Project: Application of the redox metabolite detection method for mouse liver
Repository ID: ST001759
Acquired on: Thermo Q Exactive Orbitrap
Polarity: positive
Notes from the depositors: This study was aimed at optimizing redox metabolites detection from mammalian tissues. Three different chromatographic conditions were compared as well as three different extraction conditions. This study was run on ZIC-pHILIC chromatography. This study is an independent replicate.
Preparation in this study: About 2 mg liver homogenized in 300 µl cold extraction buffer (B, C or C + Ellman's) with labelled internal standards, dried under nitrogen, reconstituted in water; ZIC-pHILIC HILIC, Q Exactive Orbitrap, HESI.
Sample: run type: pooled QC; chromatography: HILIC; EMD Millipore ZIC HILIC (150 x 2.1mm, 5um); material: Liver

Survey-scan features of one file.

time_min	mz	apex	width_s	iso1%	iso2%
5.58	145.099	6.0e4	14	-	-
5.58	259.103	5.0e4	20	-	-
5.58	630.493	3.9e4	6	-	-
5.58	444.308	3.6e4	27	-	-
5.58	144.110	3.6e4	8	-	-
5.58	370.233	2.6e4	11	-	-
5.58	228.207	2.6e4	18	-	-
5.58	377.326	2.3e4	17	-	-
5.60	144.107	5.0e4	17	-	-
5.60	217.068	4.3e4	9	-	-
5.60	250.051	3.4e4	20	-	-
5.60	602.462	3.1e4	18	-	-
5.60	483.408	3.1e4	26	-	-
5.60	439.382	2.6e4	15	-	-
5.63	117.139	4.2e4	99	-	-
5.65	176.066	1.3e5	26	-	-
5.65	216.058	8.1e4	20	-	-
5.65	179.064	4.4e4	21	-	-
5.65	496.340	4.0e4	11	-	-
5.65	321.042	3.6e4	12	-	-
5.65	99.055	3.4e4	39	-	-
5.65	84.081	2.9e4	15	-	-
5.65	133.099	2.6e4	11	-	-
5.68	367.005	5.9e4	27	-	-
5.68	332.005	4.1e4	42	-	-
5.68	74.060	3.4e4	33	-	-
5.68	169.122	3.0e4	27	-	-
5.68	180.102	2.8e4	12	-	-
5.68	824.766	2.4e4	11	-	-
5.70	410.969	7.6e4	23	-	-
5.70	225.087	4.2e4	14	-	-
5.70	246.170	3.2e4	23	-	-
5.70	185.117	3.0e4	15	-	-
5.70	285.200	3.0e4	11	-	-
5.70	425.363	2.5e4	11	-	-
5.73	85.028	2.0e5	6	-	-
5.73	168.077	6.5e4	27	-	-
5.73	155.081	5.6e4	15	-	-
5.73	137.040	5.2e4	6	-	-
5.73	404.236	2.8e4	21	-	-
5.73	89.071	2.6e4	30	-	-
5.73	759.220	2.5e4	8	-	-
5.75	205.120	1.3e5	8	-	-
5.75	178.036	4.8e4	74	-	-
5.75	177.091	4.1e4	47	-	-
5.75	237.169	3.4e4	47	-	-
5.78	181.028	5.4e4	15	-	-
5.78	165.051	4.5e4	18	-	-
5.78	225.196	3.3e4	84	-	-
5.80	76.076	9.2e4	17	-	-
5.80	174.992	4.2e4	139	-	-
5.80	422.383	2.8e4	14	-	-
5.83	241.079	2.4e5	18	-	-
5.83	204.136	2.3e5	15	-	-
5.83	156.077	1.0e5	13	-	-
5.83	184.060	9.8e4	10	-	-
5.83	204.141	8.3e4	19	-	-
5.83	538.164	6.8e4	24	-	-
5.83	137.053	6.5e4	6	-	-
5.83	152.082	6.1e4	10	-	-
5.83	265.180	5.3e4	179	-	-
5.83	110.071	5.3e4	14	-	-
5.83	449.294	5.3e4	99	-	-
5.83	174.112	4.4e4	20	-	-
5.83	139.112	3.9e4	56	-	-
5.83	186.076	3.4e4	11	-	-
5.85	202.119	2.6e5	22	-	-
5.85	205.120	2.2e5	7	-	-
5.85	204.199	1.4e5	18	-	-
5.85	116.071	1.3e5	15	-	-
5.85	207.080	1.1e5	20	-	-
5.85	373.061	9.2e4	21	-	-
5.85	232.129	8.3e4	12	-	-
5.85	509.160	7.3e4	9	-	-
5.85	374.063	7.1e4	163	-	-
5.85	852.177	6.8e4	13	-	-
5.85	157.061	5.5e4	14	-	-
5.85	168.138	4.3e4	62	-	-
5.88	342.177	1.5e5	21	-	-
5.88	186.112	1.4e5	13	-	-
5.88	313.143	1.3e5	406	-	-
5.88	193.155	1.0e5	12	-	-
5.88	372.065	1.0e5	42	-	-
5.88	233.113	8.0e4	19	-	-
5.88	264.155	7.6e4	10	-	-
5.88	127.061	7.2e4	15	-	-
5.88	139.018	6.6e4	108	-	-
5.88	202.071	6.5e4	9	-	-
5.88	86.060	6.5e4	35	-	-
5.88	233.174	4.2e4	99	-	-
5.90	332.096	2.2e5	27	-	-
5.90	455.163	1.6e5	12	-	-
5.90	119.085	1.4e5	27	-	-
5.90	403.305	1.1e5	84	-	-
5.90	305.268	7.1e4	82	-	-
5.90	357.188	6.6e4	15	-	-
5.90	372.151	6.6e4	18	-	-
5.90	291.252	5.7e4	16	-	-
5.90	115.112	5.4e4	60	-	-
5.90	75.094	4.1e4	7	-	-
5.90	195.088	3.7e4	109	-	-
5.93	145.049	2.1e5	18	-	-
5.93	188.092	1.2e5	15	-	-
5.93	270.085	1.1e5	24	-	-
5.93	102.091	1.1e5	25	-	-
5.93	200.184	9.2e4	159	-	-
5.93	119.035	8.5e4	15	-	-
5.93	203.184	5.4e4	21	-	-
5.93	448.350	4.1e4	10	-	-
5.95	92.110	1.2e5	16	-	-
5.95	204.101	9.7e4	13	-	-
5.95	424.363	8.8e4	67	-	-
5.95	292.066	8.0e4	15	-	-
5.95	106.086	7.1e4	18	-	-
5.98	137.051	2.2e5	16	-	-
5.98	575.124	1.9e5	18	-	-
5.98	144.138	9.2e4	15	-	-
5.98	207.130	8.3e4	13	-	-
5.98	112.050	6.2e4	21	-	-
5.98	380.337	5.6e4	101	-	-
5.98	421.322	5.5e4	22	-	-
5.98	322.258	3.9e4	48	-	-
6.00	205.121	2.4e5	10	-	-
6.00	137.050	1.8e5	7	-	-
6.00	215.158	7.9e4	34	-	-
6.00	336.311	7.6e4	287	-	-
6.03	399.347	8.7e4	36	-	-
6.03	163.075	7.5e4	27	-	-
6.03	400.182	5.4e4	10	-	-
6.05	497.133	1.6e5	19	-	-
6.05	176.139	1.5e5	18	-	-
6.05	473.178	1.5e5	10	-	-
6.05	159.117	7.6e4	66	-	-
6.05	213.160	6.4e4	200	-	-
6.05	329.025	6.1e4	18	-	-
6.05	253.180	5.4e4	18	-	-
6.08	282.221	7.8e4	194	-	-
6.10	479.149	1.4e5	13	-	-
6.10	358.980	9.0e4	42	-	-
6.10	128.107	8.1e4	21	-	-
6.10	684.202	7.8e4	10	-	-
6.10	417.040	6.6e4	101	-	-
6.10	253.129	6.4e4	27	-	-
6.10	74.060	4.9e4	21	-	-
6.13	140.068	2.0e5	19	-	-
6.13	131.053	1.3e5	19	-	-
6.13	610.183	1.0e5	135	-	-
6.13	214.180	7.0e4	9	-	-
6.13	708.487	6.3e4	16	-	-
6.15	146.060	1.4e5	15	-	-
6.15	392.287	1.4e5	337	-	-
6.15	192.050	9.8e4	33	-	-
6.15	365.228	9.2e4	9	-	-
6.15	570.456	9.2e4	31	-	-
6.15	192.138	8.4e4	174	-	-
6.15	289.273	7.2e4	16	-	-
6.15	538.164	6.6e4	25	-	-
6.15	167.107	5.6e4	15	-	-
6.15	518.432	5.3e4	131	-	-
6.15	312.362	5.1e4	33	-	-
6.15	101.060	5.1e4	49	-	-
6.18	129.066	2.0e5	18	-	-
6.18	104.053	1.5e5	19	-	-
6.18	227.043	1.5e5	18	-	-
6.18	403.232	1.5e5	358	-	-
6.18	277.199	1.4e5	363	-	-
6.18	532.385	1.4e5	343	-	-
6.18	84.044	1.3e5	19	-	-
6.18	371.315	1.1e5	356	-	-
6.18	233.051	7.9e4	13	-	-
6.18	144.081	7.2e4	13	-	-
6.18	304.248	5.9e4	32	-	-
6.18	327.078	5.5e4	164	-	-
6.20	249.061	1.5e5	12	-	-
6.20	194.022	7.2e4	16	-	-
6.20	283.128	5.9e4	10	-	-
6.23	118.122	2.7e5	13	-	-
6.23	171.076	2.6e5	15	-	-
6.23	102.055	1.2e5	27	-	-
6.23	147.076	1.1e5	15	-	-
6.23	227.079	7.6e4	15	-	-
6.23	234.185	7.3e4	266	-	-
6.23	243.053	7.1e4	12	-	-
6.23	380.241	7.1e4	128	-	-
6.23	195.088	5.9e4	10	-	-
6.23	156.138	5.2e4	162	-	-
6.23	256.263	4.9e4	14	-	-
6.23	261.121	4.9e4	21	-	-
6.23	186.185	3.9e4	134	-	-
6.25	261.242	1.0e5	246	-	-
6.25	159.092	8.2e4	13	-	-
6.25	400.254	6.3e4	17	-	-
6.25	254.985	5.9e4	14	-	-
6.25	233.175	4.9e4	69	-	-
6.25	115.075	4.5e4	99	-	-
6.25	236.113	3.1e4	26	-	-
6.28	233.003	1.5e5	15	-	-
6.28	170.970	9.2e4	16	-	-
6.28	786.600	8.3e4	23	-	-
6.28	394.353	8.0e4	63	-	-
6.28	149.117	7.7e4	173	-	-
6.28	431.384	5.9e4	121	-	-
6.28	98.984	5.3e4	108	-	-
6.28	556.441	5.1e4	98	-	-
6.28	665.465	4.6e4	62	-	-
6.28	432.238	4.5e4	101	-	-
6.28	220.182	4.4e4	95	-	-
6.28	99.055	3.3e4	15	-	-
6.28	135.081	3.0e4	45	-	-
6.28	177.091	2.8e4	12	-	-
6.30	318.191	7.6e4	24	-	-
6.30	161.092	7.2e4	18	-	-
6.30	512.416	5.1e4	116	-	-
6.30	360.977	4.1e4	89	-	-
6.30	807.571	3.2e4	62	-	-
6.30	288.144	3.0e4	14	-	-
6.33	244.191	4.5e4	124	-	-
6.33	332.005	4.0e4	14	-	-
6.33	217.107	2.6e4	11	-	-
6.35	362.217	3.7e4	12	-	-
6.35	319.284	3.7e4	15	-	-
6.35	364.342	3.5e4	78	-	-
6.35	172.141	3.4e4	57	-	-
6.35	354.285	3.3e4	30	-	-
6.35	759.221	2.5e4	8	-	-
6.35	211.181	2.3e4	11	-	-
6.38	203.103	7.6e4	18	-	-
6.38	176.128	5.5e4	20	-	-
6.38	103.956	3.8e4	56	-	-
6.38	213.123	3.2e4	23	-	-
6.38	931.849	3.1e4	20	-	-
6.38	336.105	3.0e4	21	-	-
6.38	425.364	2.9e4	15	-	-
6.38	612.182	2.7e4	35	-	-
6.40	218.139	1.5e5	6	-	-
6.40	120.081	1.1e5	8	-	-
6.40	316.175	1.1e5	23	-	-
6.40	114.055	5.2e4	17	-	-
6.40	258.109	4.9e4	12	-	-
6.40	240.142	4.6e4	139	-	-
6.40	142.086	3.6e4	54	-	-
6.40	787.602	3.3e4	38	-	-
6.40	452.394	3.1e4	42	-	-
6.40	152.071	2.6e4	14	-	-
6.43	162.112	5.0e4	35	-	-
6.43	364.136	4.5e4	99	-	-
6.43	138.060	4.0e4	20	-	-
6.43	175.133	3.4e4	15	-	-
6.43	752.513	3.1e4	57	-	-
6.43	96.044	2.5e4	9	-	-
6.45	319.136	1.0e5	17	-	-
6.45	358.201	3.7e4	47	-	-
6.45	273.253	2.9e4	12	-	-
6.45	122.060	2.9e4	20	-	-
6.45	180.102	2.6e4	23	-	-
6.48	201.087	1.5e5	17	-	-
6.48	218.113	1.3e5	18	-	-
6.48	159.076	1.3e5	21	-	-
6.48	295.129	1.2e5	23	-	-
6.48	168.946	3.6e4	51	-	-
6.48	173.119	3.5e4	23	-	-
6.48	280.162	2.9e4	60	-	-
6.50	138.061	5.5e4	15	-	-
6.50	222.113	3.1e4	50	-	-
6.50	404.236	3.0e4	51	-	-
6.50	242.284	2.8e4	12	-	-
6.50	361.222	2.6e4	18	-	-
6.53	306.191	4.6e4	15	-	-
6.53	269.113	3.4e4	27	-	-
6.53	158.058	3.1e4	9	-	-
6.53	146.081	3.0e4	26	-	-
6.53	850.783	3.0e4	33	-	-
6.53	145.986	2.7e4	27	-	-
6.53	189.123	2.5e4	11	-	-
6.55	244.093	1.6e5	17	-	-
6.55	838.163	1.6e5	21	35	-
6.55	266.075	1.1e5	18	-	-
6.55	112.051	1.1e5	21	-	-
6.55	111.055	8.9e4	23	-	-
6.55	196.980	8.4e4	26	-	-
6.55	138.051	5.5e4	15	-	-
6.55	628.550	4.5e4	119	-	-
6.55	577.413	4.2e4	108	-	-
6.55	186.076	4.2e4	45	-	-
6.55	275.160	3.8e4	14	-	-
6.55	372.319	2.9e4	15	-	-
6.55	448.350	2.8e4	12	-	-
6.55	860.140	2.8e4	9	-	-
6.55	600.468	2.5e4	24	-	-
6.55	239.128	2.4e4	17	-	-
6.58	521.381	6.1e4	92	-	-
6.58	876.799	4.6e4	69	-	-
6.58	236.998	4.2e4	57	-	-
6.58	340.972	3.3e4	23	-	-
6.58	784.581	3.0e4	33	-	-
6.58	173.154	2.9e4	14	-	-
6.60	191.103	9.4e4	23	-	-
6.60	685.202	3.0e4	51	-	-
6.60	196.126	2.5e4	17	-	-
6.60	473.103	2.4e4	18	-	-
6.63	247.227	3.0e4	30	-	-
6.63	217.107	2.7e4	24	-	-
6.63	127.112	2.7e4	14	-	-
6.65	370.432	2.5e4	17	-	-
6.65	178.131	2.5e4	26	-	-
6.68	174.998	2.1e5	24	-	-
6.68	205.118	1.5e5	17	-	-
6.68	245.161	9.4e4	18	-	-
6.68	451.007	4.8e4	18	-	-
6.68	246.095	4.1e4	36	-	-
6.68	217.068	4.1e4	15	-	-
6.68	322.187	3.5e4	21	-	-
6.68	175.133	3.2e4	59	-	-
6.68	334.338	2.7e4	14	-	-
6.70	229.154	9.5e4	18	-	-
6.70	166.098	5.5e4	93	-	-
6.70	306.300	3.3e4	93	-	-
6.70	355.284	3.3e4	98	-	-
6.70	133.105	2.7e4	15	-	-
6.70	220.178	2.6e4	17	-	-
6.70	317.149	2.4e4	36	-	-
6.73	261.144	2.8e5	17	-	-
6.73	224.113	6.1e4	26	-	-
6.73	360.201	3.1e4	12	-	-
6.73	352.124	2.7e4	9	-	-
6.75	234.918	3.8e4	65	-	-
6.75	157.170	3.8e4	136	-	-
6.75	338.341	2.7e4	12	-	-
6.75	340.268	2.6e4	27	-	-
6.78	187.108	1.2e5	26	-	-
6.78	367.143	9.4e4	20	-	-
6.78	184.181	5.2e4	107	-	-
6.78	220.118	3.7e4	18	-	-
6.78	123.080	3.1e4	20	-	-
6.78	212.979	2.6e4	12	-	-
6.78	144.175	2.6e4	12	-	-
6.80	282.119	2.2e5	21	15	-
6.80	145.170	7.3e4	99	-	-
6.80	282.083	7.2e4	18	-	-
6.80	267.058	4.8e4	18	-	-
6.80	166.107	4.2e4	90	-	-
6.80	202.922	2.9e4	24	-	-
6.80	234.149	2.5e4	15	-	-
6.83	175.023	2.4e5	18	-	-
6.83	188.128	1.8e5	21	-	-
6.83	197.005	1.8e5	18	-	-
6.83	218.987	8.5e4	20	-	-
6.83	153.041	7.1e4	18	-	-
6.83	292.175	3.8e4	23	-	-
6.83	214.253	3.5e4	60	-	-
6.83	621.439	3.3e4	32	-	-
6.83	270.315	3.0e4	41	-	-
6.83	159.157	2.8e4	36	-	-
6.83	190.997	2.7e4	9	-	-
6.83	436.304	2.3e4	20	-	-
6.85	204.087	1.3e5	102	-	-
6.85	230.140	5.0e4	142	-	-
6.85	74.099	5.0e4	18	-	-
6.85	493.408	4.4e4	115	-	-
6.88	119.085	1.1e5	6	-	-
6.90	127.050	2.6e5	20	-	-
6.90	173.119	2.9e4	14	-	-
6.93	304.102	2.2e5	20	15	-
6.93	175.071	2.0e5	20	-	-
6.93	160.097	1.3e5	20	-	-
6.93	158.045	1.2e5	20	-	-
6.93	197.053	8.8e4	15	-	-
6.93	188.103	4.6e4	18	-	-
6.93	400.305	4.5e4	92	-	-
6.93	305.303	3.7e4	36	-	-
6.93	247.226	3.6e4	9	-	-
6.93	614.483	3.4e4	72	-	-
6.93	81.045	3.2e4	30	-	-
6.93	111.092	3.1e4	12	-	-
6.93	170.118	2.9e4	65	-	-
6.93	211.181	2.8e4	24	-	-
6.93	156.991	2.6e4	35	-	-
6.93	663.453	2.3e4	9	-	-
6.95	303.163	6.3e4	14	-	-
6.95	185.165	5.5e4	36	-	-
6.95	210.197	4.3e4	66	-	-
6.95	162.998	2.8e4	26	-	-
6.95	319.284	2.3e4	29	-	-
6.98	144.927	9.2e4	86	-	-
6.98	244.933	3.2e4	50	-	-
6.98	109.101	2.9e4	39	-	-
7.00	257.074	6.8e4	20	-	-
7.00	268.014	3.6e4	15	-	-
7.00	243.170	3.4e4	12	-	-
7.00	376.059	3.4e4	23	-	-
7.00	601.523	3.0e4	54	-	-
7.00	173.154	2.5e4	18	-	-
7.03	162.050	1.6e5	20	-	-
7.03	244.079	1.4e5	42	-	-
7.03	177.087	9.8e4	18	-	-
7.03	390.076	8.3e4	18	-	-
7.03	129.102	6.9e4	18	-	-
7.03	200.165	5.0e4	96	-	-
7.03	520.436	4.8e4	63	-	-
7.03	237.052	4.8e4	21	-	-
